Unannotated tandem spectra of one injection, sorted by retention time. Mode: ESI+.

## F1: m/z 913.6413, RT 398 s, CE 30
<peaks>
184.0740/999
703.4796/318
765.3665/341
</peaks>

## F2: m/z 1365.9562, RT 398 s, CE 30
<peaks>
184.0523/42
184.0731/999
826.5400/65
</peaks>

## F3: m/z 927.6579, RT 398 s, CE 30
<peaks>
184.0734/999
202.3317/293
245.1022/295
650.1129/322
</peaks>

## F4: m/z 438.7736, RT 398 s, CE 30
<peaks>
72.0393/836
201.1729/999
316.2636/906
384.7577/853
</peaks>

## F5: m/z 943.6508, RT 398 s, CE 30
<peaks>
184.0524/47
184.0731/999
301.0142/59
524.3137/101
</peaks>

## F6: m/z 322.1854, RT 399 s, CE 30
<peaks>
76.0753/999
276.1783/881
284.1284/889
309.0504/841
</peaks>

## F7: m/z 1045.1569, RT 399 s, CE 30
<peaks>
160.2733/889
175.3281/902
352.2946/999
</peaks>

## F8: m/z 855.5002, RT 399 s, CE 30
<peaks>
104.1070/43
181.0263/42
184.0733/999
185.0771/78
524.3127/347
525.3166/90
</peaks>

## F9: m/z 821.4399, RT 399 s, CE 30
<peaks>
184.0733/999
185.0774/55
211.0199/40
341.3204/44
</peaks>

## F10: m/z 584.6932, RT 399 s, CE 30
<peaks>
84.0804/781
89.0595/588
120.0577/839
123.1175/982
180.1600/606
216.1239/999
487.4149/599
543.3939/584
</peaks>

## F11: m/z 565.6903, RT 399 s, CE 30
<peaks>
74.0339/999
106.0755/842
129.1011/863
208.9874/988
346.8953/774
540.5613/792
</peaks>

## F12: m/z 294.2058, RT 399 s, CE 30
<peaks>
52.2847/859
53.3061/999
160.1568/784
</peaks>

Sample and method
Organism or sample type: Caenorhabditis elegans
Mass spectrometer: Thermo Orbitrap ID-X Tribrid
Medium: NGM plates with OP50, 51 mM NaCl
Material: whole worms (day 1 adults)
Time: day 1 adult
Genotype: wild type
Method: positive mode lipidomics, C18
Sample: sample source: C.Elegans tissue
Title: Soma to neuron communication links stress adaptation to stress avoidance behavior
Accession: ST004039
